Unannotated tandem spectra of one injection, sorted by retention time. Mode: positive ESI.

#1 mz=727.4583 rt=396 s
83.0871 = 12
86.0959 = 9
146.9870 = 17
153.9642 = 14
184.0710 = 29
213.0174 = 12
226.9524 = 11
253.8735 = 13
268.0618 = 10
280.2657 = 12
310.9231 = 12
317.2118 = 11
423.1723 = 10
454.8500 = 11
503.5126 = 10
520.5060 = 14
542.4895 = 100
543.4913 = 35
544.4957 = 10
666.4866 = 62
725.5551 = 15
727.4596 = 41

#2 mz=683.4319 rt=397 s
144.9292 = 8
158.9679 = 21
184.0714 = 17
203.9264 = 7
226.9517 = 7
229.1741 = 6
281.9458 = 12
312.8806 = 8
346.2411 = 8
377.1510 = 8
379.1059 = 5
394.4399 = 8
394.8961 = 6
414.7733 = 8
416.2209 = 8
521.3055 = 8
522.2662 = 5
561.0872 = 14
592.2554 = 6
680.6113 = 7
681.3280 = 10
683.4403 = 100

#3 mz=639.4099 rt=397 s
90.9805 = 12
134.0210 = 11
157.0846 = 8
184.8876 = 24
197.0792 = 10
199.0880 = 9
200.9555 = 24
226.9457 = 8
252.8852 = 9
265.2854 = 9
296.9319 = 7
301.1514 = 10
325.2718 = 8
369.1950 = 8
392.2064 = 9
400.9114 = 9
423.0174 = 9
478.3335 = 10
607.3793 = 12
620.7539 = 12
622.5153 = 7
639.4095 = 100

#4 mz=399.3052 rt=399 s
121.0993 = 6
127.0724 = 6
128.9558 = 19
164.9220 = 5
284.2699 = 8
285.2390 = 5
340.3599 = 7
381.3150 = 5
397.2965 = 12
399.3076 = 100

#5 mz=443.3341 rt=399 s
128.9534 = 23
132.9828 = 9
155.0494 = 4
182.1049 = 8
184.8837 = 8
311.2934 = 7
426.1055 = 10
427.2958 = 6
441.2387 = 7
441.3401 = 10
443.3356 = 100

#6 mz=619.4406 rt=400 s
200.9475 = 8
242.9253 = 7
247.9337 = 7
268.9899 = 7
289.9471 = 23
329.9632 = 8
331.9516 = 17
354.9386 = 7
393.9478 = 9
395.9655 = 8
413.9718 = 20
415.9755 = 25
455.9810 = 17
456.9944 = 8
457.9862 = 8
475.9977 = 28
477.9929 = 47
540.0053 = 100
541.0103 = 12
558.0155 = 38
559.0266 = 9
619.4330 = 57

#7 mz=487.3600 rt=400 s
102.0907 = 5
128.9528 = 3
131.0072 = 2
163.0714 = 2
178.9010 = 3
200.2022 = 5
200.9463 = 2
226.9538 = 2
227.2046 = 2
228.2310 = 11
228.2735 = 2
255.2314 = 2
256.2593 = 4
274.2732 = 5
283.2630 = 15
284.2655 = 7
285.2723 = 3
311.2956 = 7
312.3031 = 2
484.4666 = 5
485.4749 = 9
487.3610 = 100

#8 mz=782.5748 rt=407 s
146.9814 = 31
184.0727 = 100
226.9662 = 4
242.9634 = 4
310.9289 = 7
320.8667 = 5
348.7991 = 4
377.2539 = 4
378.9156 = 10
577.5154 = 7
578.5303 = 6
580.5566 = 5
588.7272 = 4
589.4203 = 5
598.5699 = 5
599.5050 = 10
600.5137 = 7
715.6015 = 5
722.4813 = 5
723.4943 = 9
724.4969 = 6
782.5778 = 7

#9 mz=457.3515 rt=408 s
119.0845 = 9
182.8985 = 7
184.8888 = 40
185.8855 = 9
186.8905 = 11
219.1338 = 11
236.1225 = 5
252.8742 = 20
262.8660 = 7
284.2792 = 11
293.9005 = 7
315.1512 = 9
321.2228 = 9
344.8218 = 5
365.7947 = 7
413.2052 = 9
414.1587 = 7
418.1354 = 5
454.4261 = 9
455.3312 = 12
455.5066 = 8
457.3513 = 100

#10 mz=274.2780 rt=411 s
88.0728 = 60
100.0767 = 55
109.0995 = 58
173.0857 = 44
200.1147 = 55
203.1443 = 81
228.1246 = 56
230.2498 = 98
246.1355 = 73
254.2526 = 100
255.1212 = 55
256.2731 = 90
257.2628 = 63
272.1654 = 68
272.2565 = 53

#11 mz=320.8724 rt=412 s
120.0803 = 9
167.9977 = 9
182.8893 = 6
184.8880 = 100
185.8894 = 15
219.1265 = 9
235.1319 = 6
252.8790 = 5
256.2705 = 11
263.1244 = 8
319.2517 = 7

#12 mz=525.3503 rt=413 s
151.1491 = 4
162.9062 = 4
184.8871 = 15
185.8871 = 5
209.0786 = 5
239.2509 = 9
252.8787 = 25
264.1294 = 9
311.2947 = 5
320.8737 = 6
321.8566 = 6
342.8230 = 10
345.0223 = 10
352.9159 = 5
376.2147 = 5
388.8553 = 5
411.1504 = 5
522.6286 = 4
523.3328 = 9
523.3763 = 8
523.5980 = 7
525.3506 = 100

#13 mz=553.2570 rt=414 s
80.9492 = 6
128.9496 = 7
162.9047 = 5
173.1328 = 7
180.9835 = 5
184.9804 = 8
200.0825 = 6
211.0514 = 6
216.9288 = 13
255.2318 = 6
284.8168 = 4
339.2545 = 6
351.1841 = 6
377.1298 = 7
396.2046 = 9
481.2827 = 5
485.1104 = 5
534.5603 = 6
550.6246 = 47
551.3690 = 5
551.6302 = 23
553.2539 = 100

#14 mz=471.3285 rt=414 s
83.0606 = 7
128.9516 = 8
132.9895 = 7
134.0184 = 8
158.9612 = 8
160.0443 = 7
184.2060 = 9
200.9508 = 32
201.9372 = 4
227.2063 = 10
252.8756 = 6
270.1606 = 7
276.1074 = 9
319.2626 = 5
412.2912 = 7
415.2979 = 5
457.3265 = 9
471.3329 = 100

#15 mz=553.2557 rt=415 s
81.0709 = 7
149.0985 = 6
185.8896 = 6
195.0627 = 7
226.9498 = 6
237.1127 = 7
249.0693 = 6
298.3586 = 6
299.0565 = 7
313.1825 = 13
383.2201 = 10
419.1886 = 15
483.2474 = 6
486.1122 = 10
510.9357 = 7
522.9019 = 8
550.0755 = 6
550.3879 = 13
550.6310 = 24
551.4247 = 8
551.6299 = 19
553.2503 = 100

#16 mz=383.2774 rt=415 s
80.9516 = 11
86.0972 = 11
113.0612 = 6
124.0379 = 6
145.0868 = 7
169.0503 = 7
184.8899 = 7
211.1527 = 6
237.1098 = 13
256.2606 = 6
261.1431 = 6
263.0939 = 7
264.2677 = 6
265.2712 = 6
277.2318 = 6
302.1353 = 10
309.1059 = 6
323.1449 = 5
325.1776 = 6
338.1632 = 9
345.2895 = 8
383.2733 = 100

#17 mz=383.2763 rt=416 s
123.0750 = 5
161.1304 = 6
165.1462 = 4
175.0792 = 4
181.0854 = 5
265.1096 = 5
269.0900 = 3
295.1654 = 3
307.1483 = 5
325.1261 = 4
381.2408 = 4
381.2932 = 3
383.2758 = 100

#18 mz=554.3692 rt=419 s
90.9743 = 7
107.0106 = 7
141.1269 = 7
148.9525 = 7
156.9923 = 8
158.9660 = 8
184.8937 = 7
216.9175 = 13
223.0724 = 7
226.9584 = 9
238.9237 = 8
264.9263 = 7
285.0137 = 7
294.1175 = 10
308.1584 = 7
312.2781 = 7
374.9003 = 7
420.2090 = 8
551.5010 = 10
551.6217 = 30
552.6252 = 11
554.3757 = 100

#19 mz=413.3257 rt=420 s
90.9802 = 9
123.0404 = 9
161.0987 = 6
199.0695 = 6
243.1404 = 10
256.2622 = 6
267.0779 = 6
365.1979 = 5
371.1311 = 4
413.3237 = 100

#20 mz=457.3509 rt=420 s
80.9478 = 7
83.0608 = 5
184.8901 = 81
193.0879 = 9
226.9516 = 5
254.0039 = 7
293.0016 = 6
298.9540 = 4
315.1566 = 7
319.1973 = 9
321.1333 = 6
326.2002 = 4
327.1405 = 5
332.2023 = 10
455.2845 = 12
455.3271 = 6
457.3487 = 100

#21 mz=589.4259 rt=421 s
149.1300 = 11
184.8885 = 14
209.0384 = 8
217.0840 = 7
249.9200 = 5
250.8742 = 7
252.8464 = 6
252.8763 = 28
310.3131 = 7
316.8759 = 6
320.8767 = 6
338.3373 = 7
338.9847 = 6
350.1643 = 6
357.1531 = 11
411.0955 = 6
461.2031 = 8
467.3062 = 7
554.3802 = 11
587.4570 = 6
587.5317 = 7
589.4285 = 100

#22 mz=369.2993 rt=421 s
124.0725 = 6
184.8888 = 9
185.8827 = 12
264.2742 = 5
268.2591 = 6
285.0099 = 4
310.2405 = 4
369.2987 = 100

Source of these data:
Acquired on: maXis
Run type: blank
Method: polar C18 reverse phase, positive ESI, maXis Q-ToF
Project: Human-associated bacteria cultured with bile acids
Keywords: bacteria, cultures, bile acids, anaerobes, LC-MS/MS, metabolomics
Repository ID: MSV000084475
